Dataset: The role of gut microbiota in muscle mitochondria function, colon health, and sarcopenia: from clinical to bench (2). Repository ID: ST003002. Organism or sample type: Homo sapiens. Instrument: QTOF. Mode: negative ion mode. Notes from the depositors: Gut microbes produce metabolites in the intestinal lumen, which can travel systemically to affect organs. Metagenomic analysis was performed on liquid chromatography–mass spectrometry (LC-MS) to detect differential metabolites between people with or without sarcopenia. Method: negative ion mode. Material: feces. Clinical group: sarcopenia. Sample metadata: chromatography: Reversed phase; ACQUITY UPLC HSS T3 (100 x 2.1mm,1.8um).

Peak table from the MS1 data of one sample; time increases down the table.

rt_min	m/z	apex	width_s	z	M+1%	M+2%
5.34	307.050	1.1e3	5	-	-	-
5.34	311.898	1.0e3	4	-	-	-
5.34	207.019	1.0e3	4	-	-	-
5.34	309.901	9.8e2	3	-	-	-
5.34	400.070	8.8e2	3	-	-	-
5.34	312.998	5.0e2	3	-	-	-
5.34	209.016	3.7e2	3	-	-	-
5.34	265.050	3.5e2	4	-	-	-
5.34	381.119	3.5e2	2	-	-	-
5.34	313.896	3.3e2	2	-	-	-
5.35	310.023	1.2e3	4	-	-	-
5.35	645.311	7.3e2	4	-	-	-
5.35	105.071	7.3e2	3	-	-	-
5.35	545.295	6.0e2	4	-	-	-
5.35	269.010	5.8e2	4	-	-	-
5.35	487.141	5.6e2	2	-	-	-
5.35	285.036	5.1e2	3	-	-	-
5.35	283.004	4.3e2	3	-	-	-
5.35	709.323	4.3e2	9	-	-	-
5.35	736.337	3.7e2	5	-	-	-
5.35	473.274	3.0e2	3	-	-	-
5.35	103.977	2.9e2	6	-	-	-
5.35	297.170	2.7e2	2	-	-	-
5.36	673.342	1.2e3	8	-	-	-
5.36	243.160	3.5e2	25	-	-	-
5.36	430.222	3.1e2	4	-	-	-
5.37	671.325	3.6e2	4	-	-	-
5.38	271.061	1.1e3	5	-	-	-
5.38	397.941	7.8e2	4	-	-	-
5.38	433.916	7.2e2	4	-	-	-
5.38	689.338	3.9e2	7	-	-	-
5.38	607.312	3.8e2	5	-	-	-
5.38	463.208	3.1e2	8	-	-	-
5.38	427.268	2.9e2	4	-	-	-
5.39	655.332	1.0e3	5	1	47	-
5.39	381.226	7.4e2	4	-	-	-
5.39	336.071	6.1e2	4	-	-	-
5.39	399.938	4.8e2	4	-	-	-
5.39	297.982	3.1e2	6	-	-	-
5.39	451.128	1.5e3	3	1	34	41
5.39	511.244	5.9e2	3	-	-	-
5.39	435.913	5.8e2	4	-	-	-
5.40	514.121	5.4e2	2	-	-	-
5.40	371.198	5.2e2	5	-	-	-
5.40	395.242	4.3e2	9	-	-	-
5.40	485.221	4.2e2	4	-	-	-
5.41	365.196	3.9e2	16	-	-	-
5.41	468.076	3.6e2	2	-	-	-
5.42	611.286	6.2e2	3	-	-	-
5.42	439.269	4.9e2	21	-	-	-
5.42	411.201	4.3e2	23	-	-	-
5.42	443.261	3.9e2	6	-	-	-
5.43	415.216	8.5e2	3	-	-	-
5.43	407.279	4.8e2	3	-	-	-
5.43	201.834	4.6e2	41	-	-	-
5.43	595.262	4.5e2	2	-	-	-
5.43	407.207	3.8e2	19	-	-	-
5.43	483.295	3.1e2	4	-	-	-
5.43	203.832	2.9e2	3	-	-	-
5.44	401.253	5.1e2	12	-	-	-
5.44	299.185	3.8e2	13	-	-	-
5.44	467.270	3.3e2	10	-	-	-
5.44	243.899	3.1e2	5	-	-	-
5.44	217.850	2.9e2	4	-	-	-
5.44	195.933	4.1e2	5	-	-	-
5.44	383.152	3.5e2	5	-	-	-
5.44	224.826	2.9e2	7	-	-	-
5.45	209.949	9.4e2	24	-	-	-
5.45	515.268	7.4e2	5	-	-	-
5.45	201.025	3.1e2	4	-	-	-
5.46	738.296	1.2e3	3	1	43	-
5.46	476.283	5.7e2	2	-	-	-
5.46	225.112	5.1e2	4	-	-	-
5.46	401.215	4.3e2	23	-	-	-
5.46	181.123	3.7e2	2	-	-	-
5.47	409.222	7.6e2	32	-	-	-
5.47	325.165	4.0e2	9	-	-	-
5.48	413.201	1.1e3	4	-	-	-
5.48	379.212	7.4e2	4	-	-	-
5.48	296.114	5.3e2	3	-	-	-
5.48	430.224	4.3e2	4	-	-	-
5.48	359.207	3.6e2	25	-	-	-
5.49	231.052	3.1e2	6	-	-	-
5.50	599.986	1.1e3	4	-	-	-
5.50	597.990	7.4e2	4	-	-	-
5.50	497.104	5.6e2	5	-	-	-
5.50	483.205	5.1e2	5	-	-	-
5.50	243.092	4.5e2	2	-	-	-
5.51	345.227	1.4e3	4	-	-	-
5.51	100.991	1.2e3	3	-	-	-
5.51	307.075	9.3e2	3	-	-	-
5.51	495.107	8.7e2	4	-	-	-
5.51	373.092	8.5e2	5	-	-	-
5.51	557.095	6.7e2	3	-	-	-
5.51	537.074	6.4e2	3	-	-	-
5.51	897.286	6.2e2	2	-	-	-
5.51	337.085	6.1e2	2	-	-	-
5.51	102.988	5.5e2	3	-	-	-
5.51	538.102	5.4e2	3	-	-	-
5.51	899.284	4.7e2	2	-	-	-
5.51	281.066	4.6e2	3	-	-	-
5.51	601.984	4.5e2	3	-	-	-
5.51	555.083	4.1e2	2	-	-	-
5.51	309.074	4.0e2	3	-	-	-
5.51	519.150	4.0e2	4	-	-	-
5.51	607.311	3.4e2	3	-	-	-
5.52	279.069	1.5e3	3	-	-	-
5.52	259.181	1.2e3	4	-	-	-
5.52	609.364	4.6e2	2	-	-	-
5.52	400.171	3.9e2	2	-	-	-
5.53	321.181	1.4e3	4	-	-	-
5.53	174.997	1.2e3	3	-	-	-
5.53	357.158	7.4e2	4	-	-	-
5.53	384.176	6.7e2	4	-	-	-
5.53	368.181	6.3e2	2	-	-	-
5.53	573.345	4.1e2	4	-	-	-
5.53	113.989	3.3e2	6	-	-	-
5.54	313.109	4.4e2	4	-	-	-
5.54	271.155	3.1e2	6	-	-	-
5.54	225.113	4.5e2	3	-	-	-
5.54	431.174	3.5e2	6	-	-	-
5.54	415.231	3.4e2	5	-	-	-
5.54	443.173	3.2e2	2	-	-	-
5.55	405.263	7.6e2	3	-	-	-
5.55	395.200	7.1e2	5	-	-	-
5.55	425.217	4.7e2	52	-	-	-
5.55	514.891	3.6e2	17	-	-	-
5.56	611.342	8.7e2	4	-	-	-
5.56	387.237	6.9e2	6	-	-	-
5.56	392.133	3.8e2	2	-	-	-
5.56	456.268	3.5e2	6	-	-	-
5.57	435.132	4.9e2	3	-	-	-
5.57	647.319	2.8e2	2	-	-	-
5.58	325.165	5.3e2	6	-	-	-
5.58	201.025	4.4e2	5	-	-	-
5.58	671.327	3.3e2	4	-	-	-
5.58	241.144	3.0e2	15	-	-	-
5.58	499.288	2.9e2	6	-	-	-
5.59	429.195	5.4e2	9	-	-	-
5.59	276.160	4.5e2	2	-	-	-
5.59	679.293	3.9e2	3	-	-	-
5.59	374.145	3.8e2	2	-	-	-
5.59	311.185	3.7e2	6	-	-	-
5.59	259.155	6.0e2	5	-	-	-
5.59	555.084	3.3e2	2	-	-	-
5.60	657.347	1.4e3	3	1	39	-
5.60	367.211	9.3e2	5	-	-	-
5.60	415.268	3.5e2	7	-	-	-
5.60	136.892	3.1e2	11	-	-	-
5.60	509.309	3.0e2	5	-	-	-
5.61	315.180	1.3e3	4	-	-	-
5.61	673.343	1.2e3	5	-	-	-
5.61	197.117	6.2e2	3	-	-	-
5.61	645.310	4.8e2	2	-	-	-
5.61	224.826	3.0e2	17	-	-	-
5.62	335.197	8.0e2	3	-	-	-
5.62	705.368	3.4e2	4	-	-	-
5.63	173.013	4.1e2	6	-	-	-
5.63	479.264	3.4e2	14	-	-	-
5.63	493.292	2.7e2	3	-	-	-
5.64	170.997	1.1e3	4	-	-	-
5.64	549.094	4.2e2	3	-	-	-
5.64	645.294	6.3e2	3	1	52	-
5.64	408.223	6.0e2	3	-	-	-
5.64	528.342	4.5e2	3	-	-	-
5.64	430.201	3.8e2	6	-	-	-
5.65	473.110	1.2e3	3	1	27	-
5.65	194.928	7.2e2	46	-	-	-
5.65	470.092	4.5e2	2	-	-	-
5.65	983.990	3.5e2	50	-	-	-
5.65	514.122	3.3e2	2	-	-	-
5.65	100.991	2.8e2	2	-	-	-
5.66	466.264	1.6e3	7	1	42	-
5.66	430.224	5.9e2	6	-	-	-
5.66	441.247	5.2e2	36	-	-	-
5.66	327.217	5.1e2	8	-	-	-
5.66	431.264	3.7e2	5	-	-	-
5.66	158.847	3.0e2	4	-	-	-
5.67	433.198	8.3e2	3	-	-	-
5.67	383.207	7.8e2	30	-	-	-
5.67	439.242	6.6e2	7	-	-	-
5.67	225.113	4.9e2	2	-	-	-
5.67	195.772	3.8e2	4	-	-	-
5.67	501.238	3.1e2	4	-	-	-
5.67	469.280	3.1e2	3	-	-	-
5.67	243.159	2.9e2	10	-	-	-
5.67	257.176	2.8e2	6	-	-	-
5.68	127.113	8.2e2	22	-	-	-
5.68	381.191	6.2e2	12	-	-	-
5.68	397.257	3.2e2	4	-	-	-
5.69	383.153	1.1e3	6	-	-	-
5.69	465.284	6.8e2	18	-	-	-
5.69	391.178	6.1e2	53	-	-	-
5.69	309.101	5.7e2	3	-	-	-
5.69	203.832	3.1e2	10	-	-	-
5.69	525.305	3.0e2	5	-	-	-
5.69	487.236	7.2e2	7	-	-	-
5.69	399.237	4.9e2	57	-	-	-
5.69	488.242	4.4e2	5	-	-	-
5.69	325.165	3.5e2	3	-	-	-
5.69	407.206	3.4e2	13	-	-	-
5.69	363.183	3.0e2	2	-	-	-
5.70	677.294	1.3e3	8	1	32	45
5.70	209.949	1.1e3	17	-	-	-
5.70	704.312	7.3e2	8	1	42	-
5.70	391.247	5.7e2	2	-	-	-
5.70	315.180	4.3e2	2	-	-	-
5.70	231.051	4.1e2	7	-	-	-
5.70	656.320	3.3e2	3	-	-	-
5.70	421.221	3.2e2	3	-	-	-
5.70	417.321	3.0e2	3	-	-	-
5.71	641.317	1.5e3	15	1	39	-
5.71	440.274	8.1e2	3	-	-	-
5.71	397.221	6.6e2	17	-	-	-
5.71	675.325	5.4e2	7	-	-	-
5.71	395.205	5.0e2	30	-	-	-
5.72	413.254	1.3e3	7	1	28	-
5.72	473.274	3.0e2	6	-	-	-
5.73	409.189	1.2e3	14	-	-	-
5.73	407.279	7.5e2	3	-	-	-
5.73	365.142	6.0e2	5	-	-	-
5.73	415.231	3.6e2	10	-	-	-
5.73	427.269	2.9e2	5	-	-	-
5.74	267.029	7.3e2	3	-	-	-
5.74	313.111	5.7e2	8	-	-	-
5.74	399.198	3.3e2	14	-	-	-
5.74	411.196	3.0e2	4	-	-	-
5.74	255.159	2.8e2	4	-	-	-
5.74	611.343	1.4e3	3	1	27	-
5.74	364.940	7.2e2	3	-	-	-
5.74	423.237	5.9e2	26	-	-	-
5.74	160.110	5.9e2	2	-	-	-
5.74	435.237	4.9e2	36	-	-	-
5.74	218.079	4.4e2	2	-	-	-
5.74	201.025	4.2e2	16	-	-	-
5.74	485.308	3.6e2	12	-	-	-
5.74	469.280	3.4e2	11	-	-	-
5.74	337.165	2.8e2	2	-	-	-
5.75	369.228	5.8e2	19	-	-	-
5.75	587.325	3.1e2	6	-	-	-
5.76	516.122	3.0e2	2	-	-	-
5.76	509.309	2.9e2	9	-	-	-
5.77	283.118	8.7e2	4	-	-	-
5.77	201.802	8.4e2	76	-	-	-
5.77	514.123	6.8e2	3	-	-	-
5.77	499.289	2.9e2	9	-	-	-
5.77	394.198	2.8e2	4	-	-	-
5.78	443.174	1.3e3	4	1	23	-
5.79	129.092	1.1e3	25	-	-	-
5.79	439.106	6.3e2	4	-	-	-
5.79	327.180	6.1e2	9	-	-	-
5.79	641.350	4.0e2	3	-	-	-
5.79	183.139	4.0e2	4	-	-	-
5.79	531.298	3.2e2	4	-	-	-
5.79	655.332	5.3e2	8	-	-	-
5.79	201.834	4.9e2	16	-	-	-
5.79	325.201	3.0e2	3	-	-	-
5.80	397.168	9.7e2	11	-	-	-
5.80	232.059	3.9e2	6	-	-	-
5.81	743.257	5.2e2	2	-	-	-
5.81	405.265	5.1e2	2	-	-	-
5.81	527.268	3.5e2	3	-	-	-
5.82	681.267	1.0e3	3	1	41	39
5.82	643.275	4.2e2	2	-	-	-
5.83	429.194	4.6e2	7	-	-	-
5.83	110.984	3.3e2	2	-	-	-
5.83	383.153	1.4e3	4	1	26	-
5.83	431.264	3.8e2	7	-	-	-
5.84	164.836	1.2e3	46	-	-	-
5.84	253.123	1.2e3	3	-	-	-
5.84	783.338	5.6e2	2	-	-	-
5.84	117.020	4.7e2	36	-	-	-
5.84	143.108	3.1e2	3	-	-	-
5.85	461.948	1.6e3	4	-	-	-
5.85	395.080	1.2e3	4	-	-	-
5.85	319.095	7.3e2	3	-	-	-
5.85	107.051	6.8e2	3	-	-	-
5.85	443.258	5.1e2	5	-	-	-
5.85	418.113	3.5e2	3	-	-	-
5.86	342.098	1.1e3	4	1	33	-
5.86	189.056	5.6e2	3	-	-	-
5.86	513.341	5.6e2	6	-	-	-
5.86	113.989	4.1e2	38	-	-	-
5.86	327.123	3.5e2	2	-	-	-
5.86	173.013	3.2e2	3	-	-	-
5.87	605.293	3.9e2	2	-	-	-
5.88	151.077	8.9e2	3	-	-	-
5.88	399.183	4.2e2	6	-	-	-
5.88	263.127	3.6e2	2	-	-	-
5.88	243.159	3.3e2	4	-	-	-
5.89	270.170	1.1e3	4	-	-	-
5.89	569.309	1.0e3	7	1	37	-
5.89	409.258	4.0e2	3	-	-	-
5.89	241.144	3.1e2	3	-	-	-
5.90	141.017	5.2e2	46	-	-	-
5.90	193.815	3.9e2	44	-	-	-
5.90	401.087	3.5e2	2	-	-	-
5.90	411.185	3.4e2	2	-	-	-
5.91	477.332	1.6e3	3	1	31	-
5.91	316.134	9.8e2	27	2	44	-
5.91	201.834	4.9e2	23	-	-	-
5.91	467.273	4.2e2	7	-	-	-
5.91	333.166	3.6e2	2	-	-	-
5.91	158.847	3.1e2	9	-	-	-
5.91	110.984	2.8e2	4	-	-	-
5.92	425.253	5.5e2	28	-	-	-
5.92	413.216	4.1e2	3	-	-	-
5.92	527.266	3.4e2	10	-	-	-
5.92	421.222	3.3e2	18	-	-	-
5.92	401.252	3.1e2	8	-	-	-
5.93	243.899	4.6e2	3	-	-	-
5.93	485.183	3.3e2	4	-	-	-
5.93	224.827	2.7e2	3	-	-	-
5.93	477.243	5.6e2	5	-	-	-
5.93	441.195	4.4e2	6	-	-	-
5.93	605.295	3.7e2	2	-	-	-
5.93	268.953	2.8e2	8	-	-	-
5.94	955.487	8.8e2	3	1	61	-
5.94	438.152	4.3e2	7	-	-	-
5.94	497.274	3.2e2	4	-	-	-
5.94	493.313	3.0e2	2	-	-	-
5.94	231.052	2.7e2	2	-	-	-
5.95	609.327	1.2e3	5	1	42	-
5.95	804.321	4.1e2	4	-	-	-
5.95	672.323	3.4e2	4	-	-	-
5.95	363.941	3.3e2	12	-	-	-
5.96	500.143	6.8e2	8	-	-	-
5.96	401.216	6.0e2	4	-	-	-
5.97	467.122	9.6e2	4	-	-	-
5.97	565.120	7.5e2	4	-	-	-
5.97	496.112	6.0e2	4	-	-	-
5.97	443.258	3.5e2	3	-	-	-
5.98	549.095	1.5e3	3	1	26	40
5.98	157.054	1.1e3	4	-	-	-
5.98	379.132	8.6e2	3	-	-	-
5.98	903.262	7.8e2	2	-	-	-
5.98	429.120	5.2e2	3	-	-	-
5.98	193.067	5.0e2	2	-	-	-
5.98	613.967	4.5e2	3	-	-	-
5.98	611.969	4.5e2	2	-	-	-
5.98	905.259	4.3e2	2	-	-	-
5.98	552.066	4.0e2	3	-	-	-
5.98	159.051	4.0e2	3	-	-	-
5.98	339.181	8.7e2	14	-	-	-
5.98	329.196	6.6e2	4	-	-	-
5.98	323.185	5.6e2	8	-	-	-
5.98	428.064	5.2e2	3	-	-	-
5.98	551.053	5.0e2	3	-	-	-
5.98	364.197	4.9e2	3	-	-	-
5.98	173.013	3.8e2	18	-	-	-
5.99	426.066	6.7e2	3	-	-	-
5.99	334.167	5.5e2	2	-	-	-
6.00	437.253	9.1e2	24	-	-	-
6.00	385.168	7.5e2	5	-	-	-
6.00	429.247	7.1e2	15	-	-	-
6.01	257.082	8.1e2	3	-	-	-
6.01	407.207	4.8e2	25	-	-	-
6.01	453.283	3.1e2	9	-	-	-
6.02	453.248	7.3e2	27	-	-	-
6.02	509.309	4.2e2	9	-	-	-
6.02	223.840	4.0e2	12	-	-	-
6.02	469.280	3.9e2	21	-	-	-
6.02	241.145	3.3e2	8	-	-	-
6.02	585.309	2.7e2	3	-	-	-
6.03	421.258	4.6e2	24	-	-	-
6.03	103.977	4.3e2	10	-	-	-
6.03	571.328	3.5e2	23	-	-	-
6.03	438.257	3.4e2	7	-	-	-
6.03	485.219	1.4e3	4	1	30	-
6.03	59.015	7.4e2	19	-	-	-
6.04	343.212	7.4e2	6	-	-	-
6.04	395.244	7.0e2	18	-	-	-
6.04	419.139	7.0e2	3	-	-	-
6.04	195.933	6.1e2	18	-	-	-
6.04	389.985	3.5e2	2	-	-	-
6.04	330.086	3.3e2	2	-	-	-
6.04	482.134	3.2e2	2	-	-	-
6.05	211.134	9.1e2	3	-	-	-
6.05	354.009	7.1e2	3	-	-	-
6.05	251.127	7.0e2	3	-	-	-
6.05	356.006	5.6e2	2	-	-	-
6.05	201.025	4.1e2	7	-	-	-
6.05	167.144	4.1e2	3	-	-	-
6.05	594.336	3.0e2	2	-	-	-
6.06	325.201	7.1e2	17	-	-	-
6.06	239.092	4.7e2	2	-	-	-
6.06	394.242	4.4e2	4	-	-	-
6.06	527.320	4.2e2	43	-	-	-
6.06	391.982	4.0e2	2	-	-	-
6.06	375.183	3.9e2	14	-	-	-
6.07	413.164	8.2e2	5	-	-	-
6.08	390.156	4.8e2	3	-	-	-
6.08	222.830	3.9e2	14	-	-	-
6.08	1004.504	3.4e2	2	-	-	-
6.08	941.507	5.1e2	2	-	-	-
6.08	449.254	3.3e2	15	-	-	-
6.08	468.261	3.2e2	3	-	-	-
6.09	405.264	6.0e2	4	-	-	-
6.09	143.866	5.4e2	24	-	-	-
6.09	198.907	3.8e2	18	-	-	-
